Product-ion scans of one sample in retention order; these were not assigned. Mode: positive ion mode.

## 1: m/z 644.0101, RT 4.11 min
tall	644.0079
medium	641.0077
short	602.0148 300.9990 375.2110 518.0116 331.2148 560.2208 603.0916 161.9748

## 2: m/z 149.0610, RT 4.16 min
tall	149.0592
medium	127.0337 103.0536 77.0395 128.0212 91.0522

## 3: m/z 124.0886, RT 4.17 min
tall	124.0862
medium	118.9735 108.0645

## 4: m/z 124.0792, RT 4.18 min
tall	84.9607 83.0598

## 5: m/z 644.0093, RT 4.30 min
tall	644.0104
medium	641.0042 254.9273
short	601.9485 250.1926 602.0179 601.0044 622.0212 245.9466 642.3723

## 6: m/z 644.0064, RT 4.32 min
tall	644.0124
medium	641.0035 395.9704 602.0247 195.0989
short	440.0002 582.0271 594.3043 322.1074 641.4945

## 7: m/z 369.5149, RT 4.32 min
tall	358.0096 340.0191 348.0012 360.0078 306.9945 81.0713 237.1166 367.2024 175.0047 239.9508

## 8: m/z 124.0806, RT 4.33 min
tall	84.9589 83.0589

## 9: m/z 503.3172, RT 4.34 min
tall	503.3175
medium	400.0705 123.0834 445.1323 357.9390 395.2422 501.2984 483.3491 125.0195 365.9940

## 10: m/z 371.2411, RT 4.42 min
tall	371.2408 358.0052 360.0173
medium	359.0125 339.0018 349.0150 245.9368 247.9270 348.7381 350.0047

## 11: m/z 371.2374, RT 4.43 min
tall	371.2408 349.0084 360.0099 358.0100 359.0148
medium	279.8990 247.9331 142.9539 350.0006 348.8741

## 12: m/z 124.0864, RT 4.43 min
tall	124.0855
medium	107.0575 107.0878
short	99.0012

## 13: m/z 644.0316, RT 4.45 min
tall	641.0124 383.9634 582.0250 288.9197 401.9766 503.5793 545.2850 641.4891 169.0232 310.9413

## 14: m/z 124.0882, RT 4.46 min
tall	124.0868
medium	104.0117
short	114.9665

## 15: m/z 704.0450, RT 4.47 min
tall	644.0135
medium	645.0358 344.9262 672.9326 282.2745 301.0335 437.8755 249.8969 578.9918 387.1425

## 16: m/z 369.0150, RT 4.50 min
tall	331.9554 348.9999 213.1250 243.9497 355.9503 185.9591 111.0810 194.9556 291.1444 313.9478

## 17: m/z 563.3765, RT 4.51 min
tall	563.3740
medium	434.9492 546.2926 348.8374 484.0242 556.9480 242.8979 115.9996 399.9514 502.3076

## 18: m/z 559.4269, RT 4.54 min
tall	117.0892 557.5123 367.2710 162.0230 291.2202 292.2093 557.2972 176.1368 541.2982 119.0956

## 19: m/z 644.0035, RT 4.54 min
tall	644.0114
medium	641.0208
short	641.8114 164.0244 602.0643 97.9915 194.0145 642.0016 276.0354 496.0006

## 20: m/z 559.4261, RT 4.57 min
tall	117.0926 233.1781 405.1658 291.2204 309.2262 290.9857 521.4727 299.3031 83.0869 527.0020

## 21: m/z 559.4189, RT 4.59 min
tall	117.0913 541.3898 119.0988 233.1791 538.0161 216.9144 175.1198 324.9096 499.2718 175.1387

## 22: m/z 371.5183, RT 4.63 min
tall	360.0093 349.0043 348.0061 369.1808 247.9311 339.0005 337.9977 269.9366 101.0648 358.0162

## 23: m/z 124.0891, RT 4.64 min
tall	124.0878
short	84.9611

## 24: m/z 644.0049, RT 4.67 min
tall	644.0132
medium	641.0056
short	549.3006 177.1110 223.1687 257.0734 603.0487 199.0161 209.9780 311.9310

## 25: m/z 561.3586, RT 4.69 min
tall	561.3613
medium	385.0285 302.0022 351.9693 257.0974 373.9153 203.9359 220.0263 547.7084 350.2498

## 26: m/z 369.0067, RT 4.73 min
tall	339.0005 229.9207 348.7135 299.0031 95.0852 282.1111 328.7346 107.0667 115.9848 367.1800

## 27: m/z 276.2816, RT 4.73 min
tall	274.2758
medium	257.2717 88.0765 256.2668 149.0198 201.0730
short	217.0950 230.0009 141.0154 230.2476

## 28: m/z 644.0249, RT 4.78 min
tall	641.0201 602.0300 318.0692 598.9605 605.4238 520.9153 641.5090 249.0394 588.0742 622.0206

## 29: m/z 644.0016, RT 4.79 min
tall	602.0316 641.0059 511.9864 640.6724 136.9185 412.9330 570.2050 310.9692 512.0818 413.1721

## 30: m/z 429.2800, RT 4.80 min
tall	429.2799
medium	285.9474 292.9657 403.0155 276.9636 381.4044 389.0432 160.0039 177.0124 385.9065

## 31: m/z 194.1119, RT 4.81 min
tall	135.0463 183.0593 178.0836 149.1136 98.0456 112.1006
medium	97.9890 177.1109 180.9791

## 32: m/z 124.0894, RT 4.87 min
tall	124.0867
medium	83.0609
short	84.0430

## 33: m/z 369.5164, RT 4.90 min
tall	349.0062 245.9425 360.0101 341.9515 325.0194 181.1457 254.9375 328.2902 349.9965 308.0003

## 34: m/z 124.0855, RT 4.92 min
tall	124.0868
short	84.0426 79.0521 83.0605

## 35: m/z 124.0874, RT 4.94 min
tall	124.0872 123.0924
medium	124.0397
short	124.1144 123.0524

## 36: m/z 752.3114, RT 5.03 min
tall	437.1949 438.2015
medium	270.0506 373.1087 669.0093 424.8890 129.0439 349.6677 410.9981 711.0989

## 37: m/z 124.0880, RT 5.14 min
tall	124.0861
short	107.0575

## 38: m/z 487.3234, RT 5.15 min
tall	487.3217
medium	299.2544 196.8834 197.9938 365.0760 312.2559 485.5945 134.1057 235.0059 261.0884

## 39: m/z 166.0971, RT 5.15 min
tall	124.0858 166.0970 125.0670
medium	162.0123 143.9981 102.9675 98.0131 120.9782 126.0645 125.9843

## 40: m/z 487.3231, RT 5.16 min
tall	487.3260
medium	315.1400 113.0481 371.9592 379.2205 297.9250 293.9630 443.0428 106.0456 347.0596

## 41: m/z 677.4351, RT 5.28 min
tall	525.9938 496.8810 656.7351 178.0119 398.0444 175.1317 206.1283 277.1244 533.0482 567.8681

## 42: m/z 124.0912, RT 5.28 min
tall	113.9620

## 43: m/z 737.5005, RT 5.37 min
tall	737.5002 184.0722
medium	576.0648 136.0060 306.2891 734.5751 116.0808 485.2966 579.4648 735.0544

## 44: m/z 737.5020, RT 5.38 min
tall	737.5023
medium	734.5613 184.0742
short	705.8944 208.9608 468.9211 126.9506 694.2663 235.0955 546.0515

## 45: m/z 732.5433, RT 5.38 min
tall	732.5518 184.0711 233.1744 103.9589 625.6089 169.0550 483.3677 175.1404 185.9322
medium	104.0430

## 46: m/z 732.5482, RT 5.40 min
tall	732.5464 117.0916 184.0706 175.1322 374.0815 715.5166 420.0177 373.0128 428.0640
medium	398.1064

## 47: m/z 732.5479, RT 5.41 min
tall	732.5480 184.0695 715.5232 117.0932 125.0006 175.1283 715.6732 465.3756
medium	679.4556 688.9801

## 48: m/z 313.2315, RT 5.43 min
tall	149.0595 313.2306
medium	150.0663 77.0379 168.0476 288.1177 163.1468 235.9107 91.0531 249.2306

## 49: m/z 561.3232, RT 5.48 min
tall	561.3251
medium	376.8530 329.3534 452.9362 500.9359 502.0371 106.9554 498.9913 530.5422 504.2460

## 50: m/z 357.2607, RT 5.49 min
tall	357.2587
medium	202.0214 342.0838 163.0783 159.0116 242.0228 276.9593 83.0835 355.0833 287.9927

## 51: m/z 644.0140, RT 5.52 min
tall	644.0065
medium	641.0063 383.2689 284.0581 225.9347 359.1149 343.0252 641.9118 511.8596 306.9006

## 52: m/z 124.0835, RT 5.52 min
tall	124.0862
medium	84.9599
short	113.9609

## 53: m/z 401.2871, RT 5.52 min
tall	401.2834
medium	399.3099 377.0059 115.9606 304.8793 317.9498 368.9950 382.0171 380.9965 364.1233

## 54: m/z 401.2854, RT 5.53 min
tall	401.2903 399.3161
medium	376.9974 217.0543 379.0030 244.9658 256.0110 360.3855 336.9920 367.9940

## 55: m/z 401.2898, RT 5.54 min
tall	401.2898
medium	399.3010 366.9997 367.9956 117.0005 376.9785 115.9592 247.9284 159.0031 377.0057

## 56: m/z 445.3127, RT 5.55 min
tall	445.3143 443.3351
medium	166.0953 210.9491 323.0441 242.9243 121.0970 346.8500 397.2551 362.1447

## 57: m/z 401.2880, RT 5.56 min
tall	401.2853
medium	399.3190 399.2524 390.0206 315.9946 378.0172 86.0981 161.0017 280.1854 390.3320

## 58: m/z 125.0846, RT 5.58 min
tall	84.9565 96.0518 83.0605 84.0426 102.9445

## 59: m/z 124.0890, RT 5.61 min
tall	124.0858
medium	84.9586 83.0600

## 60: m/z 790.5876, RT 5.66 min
tall	790.5811 168.0345 787.6795 512.7797 651.0049 449.1117 209.9272 734.9557 214.0000 481.0610

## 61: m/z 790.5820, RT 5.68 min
tall	790.5833 168.0399 175.1294 167.0271 184.0752 590.4044 118.0852 169.0189 80.9464 121.1454

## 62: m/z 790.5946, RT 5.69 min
tall	790.5963 117.0875 168.0388 184.0714 787.6086 722.9431 788.4835 276.0341 87.0416 149.0037

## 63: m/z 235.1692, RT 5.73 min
tall	235.1670
medium	179.1047 219.1368 226.0533 120.0843 230.8819
short	139.0977 155.9783 155.0620 183.0496

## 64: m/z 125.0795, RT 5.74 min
tall	125.0819 84.9571 83.0550
medium	84.0423 102.9680 84.0648 120.9794 84.8793

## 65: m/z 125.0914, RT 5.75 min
tall	125.0890 84.9597
medium	120.9698

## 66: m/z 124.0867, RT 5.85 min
tall	124.0861
short	107.0591

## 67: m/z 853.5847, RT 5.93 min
tall	853.5886
short	808.8222 557.2825 710.4373 849.6571 351.2639 189.0510 505.7978 350.7077 141.0027

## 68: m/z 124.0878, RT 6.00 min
tall	124.0871
short	123.0913 124.1243 123.0727 123.0555 124.0368

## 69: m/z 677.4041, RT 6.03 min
tall	677.4098
medium	538.5269 674.4938 537.5020 631.4426 536.5320 634.9888 632.3992 139.0478 391.9724

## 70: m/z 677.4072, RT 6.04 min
tall	677.4101
medium	366.1537 635.8411 269.0720 470.3397 205.0642 633.0896 511.1101 86.0974 481.0579

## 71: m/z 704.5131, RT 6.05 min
tall	184.0741 563.5021
medium	644.0184 564.5083 125.0001 185.0755 322.9399 645.0131 347.0769 565.4978

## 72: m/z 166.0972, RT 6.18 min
tall	124.0861 166.0958
medium	125.0926 83.0620 84.9500 125.9711 143.9935
short	120.0776 125.0568

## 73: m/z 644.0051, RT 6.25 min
tall	644.0111
medium	360.3181 128.9514 256.0762 641.3716 323.0170 539.0515
short	399.2542 245.1378 332.8510

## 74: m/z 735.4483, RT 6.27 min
tall	184.0729 735.4509
medium	185.0738 733.6129 153.1038 371.2968 483.3262 599.0215 558.8381 689.4442

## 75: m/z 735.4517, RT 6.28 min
tall	735.4464 184.0735
medium	689.4316 473.9922 169.0730 591.5436 733.5599 683.4106 732.6071 733.6085

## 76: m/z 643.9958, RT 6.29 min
tall	641.5186 81.0691 543.2010 337.1062 95.0869 140.0680 236.9399 523.1157 600.7946 239.0869

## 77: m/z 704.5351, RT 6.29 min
tall	184.0739
medium	125.0003 563.5111 81.0661 644.0180 564.5086 184.0079 207.0818 565.5063 262.9307

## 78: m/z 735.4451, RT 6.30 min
tall	735.4519 184.0729 689.4438
medium	657.0917 732.5446 251.1089 513.9379 89.0602 346.8066 614.8987

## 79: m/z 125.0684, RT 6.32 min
tall	84.9569 84.0583 96.0815 107.0579 83.0588 108.0791

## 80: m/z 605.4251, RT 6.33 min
tall	605.4243
medium	267.0298 226.9569 584.9819 167.0291 243.2302 417.1954 154.0585 493.8875 576.5660

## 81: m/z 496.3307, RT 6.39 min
tall	496.3294
medium	117.0984 267.0487 90.9823 175.1301 485.3302 277.2078 479.3005 175.1131 381.2857

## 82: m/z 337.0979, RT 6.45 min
tall	209.1217 277.1411 164.0734 335.0997 128.9560 331.2180 82.9420 162.0633 335.3512 90.9788

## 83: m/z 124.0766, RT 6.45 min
tall	99.9460

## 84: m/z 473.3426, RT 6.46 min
tall	473.3497
medium	323.1776 187.1150 408.0269 203.0610 363.7097 117.0881 108.0707 80.9440 140.0692

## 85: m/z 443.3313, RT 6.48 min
tall	443.3367
medium	237.0551 168.0389 232.8937 264.9500 229.9830 394.1522 81.0704 403.2148 123.0790

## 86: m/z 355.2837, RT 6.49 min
tall	355.2792
medium	332.3067 313.2975 95.0912 115.9671 331.3004 230.0204 353.2788 269.0767 295.2188

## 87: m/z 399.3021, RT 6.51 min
tall	399.3078
medium	365.6788 329.6958 200.1729 397.3141
short	397.2862 353.0614 356.9752 336.0230 354.9019

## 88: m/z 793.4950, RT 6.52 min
tall	793.4938 747.4827
medium	538.5170 184.0727 790.5475 168.0406 425.2860 383.1908 573.1598 241.0382

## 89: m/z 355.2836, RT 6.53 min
tall	355.2812
medium	184.0731 338.3491 117.0729 332.7701 238.0721 332.1530 221.1202 230.1406 331.3182

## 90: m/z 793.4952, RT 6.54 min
tall	793.4960
medium	790.5345 749.4955 105.0083 520.4948 690.2446 586.8085 130.9568 136.1057 747.4851

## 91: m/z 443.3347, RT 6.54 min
tall	443.3368
medium	309.9355 420.1915 336.8665 183.1033 409.1445 441.2093 239.2335 343.9815 423.3793

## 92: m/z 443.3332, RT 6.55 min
tall	443.3345
medium	296.9585 353.1646 441.2417 291.0798
short	441.1128 266.0306 331.9437 231.9451 383.0207

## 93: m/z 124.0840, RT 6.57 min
tall	124.0869
short	83.0586 96.0443 115.9622

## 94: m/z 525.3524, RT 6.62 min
tall	525.3553 341.3022 509.4055 117.0891
medium	421.2653 88.0351 341.2556 342.3042 173.0199 508.3086

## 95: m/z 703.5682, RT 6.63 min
tall	184.0729 563.5021
medium	703.5779 564.5106 185.0761 80.9494 564.4835 565.5027 239.2259 644.0026

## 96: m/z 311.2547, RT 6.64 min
tall	311.2558
medium	237.1089 81.0703 177.1289 141.1336 271.2838 243.0131 309.1076 153.1348 278.2442

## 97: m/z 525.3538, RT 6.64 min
tall	525.3482 341.3076 155.0121
medium	133.0830 342.2932 97.1027 242.0393 202.9923 423.3067 421.2790

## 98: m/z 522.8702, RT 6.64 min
tall	488.5067 393.1784 111.1169 233.1908 419.2621 144.9241 228.1353 89.0598 340.2831 412.8675

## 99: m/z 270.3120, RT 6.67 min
tall	270.3151
medium	230.1409 234.0300 98.0661 167.1013 191.0719
short	212.0387 251.2062 144.9083

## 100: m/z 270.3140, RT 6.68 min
tall	82.9470 186.0942 142.9459 213.1131 156.0002 123.1153 211.2009 153.1283 230.1420 85.0987

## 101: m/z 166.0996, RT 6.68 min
tall	124.0872 166.0967 84.9595 107.0628
medium	125.0823 102.9688 124.0395 150.0688 124.9531 123.0437

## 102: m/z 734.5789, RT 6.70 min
tall	184.0722 734.5710
medium	185.0854 254.9722
short	228.9723 155.0095 325.9315 373.9754 642.9565 605.3237

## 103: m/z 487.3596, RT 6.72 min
tall	487.3611
medium	313.2696 371.1113
short	99.0426 429.2259 360.0905 167.1081 222.1385 277.0281 314.2662

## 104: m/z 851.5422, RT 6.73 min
tall	851.5318
medium	805.5290 847.5723 87.0469 802.1366 250.2595 117.0948
short	405.7091 195.9800 204.1243

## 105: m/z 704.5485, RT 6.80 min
tall	184.0740 563.5051
medium	644.0146 185.0804 566.5591 564.5035 313.2833
short	652.4322 95.0794 391.1882

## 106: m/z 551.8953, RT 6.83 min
tall	186.1268 117.0931 273.2029 337.0984 506.3629 261.1765 302.7061 544.3831 244.1619 318.8847

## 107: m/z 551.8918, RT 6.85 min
tall	244.1719 117.0938 168.0435 543.3856 269.0085 445.2840 186.1248 311.2175 80.9468 125.1367

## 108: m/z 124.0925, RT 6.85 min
tall	83.0595 84.0423 84.9599 112.0396

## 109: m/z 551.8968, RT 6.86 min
tall	175.1311 244.1627 233.1736 358.2809 549.2965 117.0909 186.1236 204.1546 273.1797 355.1682

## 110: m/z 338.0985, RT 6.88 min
tall	204.9034 183.1396 336.1445 130.0263 121.1006 212.9017 82.9294 83.0854 278.2209 251.0922

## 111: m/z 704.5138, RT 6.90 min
tall	184.0735 563.5096
medium	564.5074 125.0026 566.5408 185.0760
short	557.1785 409.1838 599.2351 416.9006

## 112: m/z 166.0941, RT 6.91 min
tall	124.0864 166.0968
medium	84.0444 125.0904 85.0379 82.0596 120.0802 148.0814

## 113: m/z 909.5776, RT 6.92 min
tall	909.5767
medium	906.6199 87.0433 516.3314 420.6536 578.9973 317.0641 805.5125 810.0107 840.5500

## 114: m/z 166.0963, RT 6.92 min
tall	166.0982 124.0852
medium	148.0882 125.0915 100.0118 83.0581 109.0086 143.9939 124.9525 149.0820

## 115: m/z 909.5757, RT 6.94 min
tall	909.5821
medium	87.0429 905.6365 864.5832 757.0319 906.6652 907.6025 261.1776 374.9672 863.5914

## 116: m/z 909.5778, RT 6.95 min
tall	909.5748
medium	863.5548 905.6096 437.1846
short	355.8854 717.9393 743.8297 759.5478 864.5806 891.9577

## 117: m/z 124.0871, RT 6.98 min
tall	124.0860
medium	123.0906
short	123.0573 123.1599 122.9512

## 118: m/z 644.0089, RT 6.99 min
tall	644.0107 642.4976
medium	274.0997 469.3735 89.0583 351.9578 181.1980 626.9081 566.8431 289.1768

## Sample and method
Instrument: impact
Run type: blank
Method: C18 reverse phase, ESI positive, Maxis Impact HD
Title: Malawi Legume Study
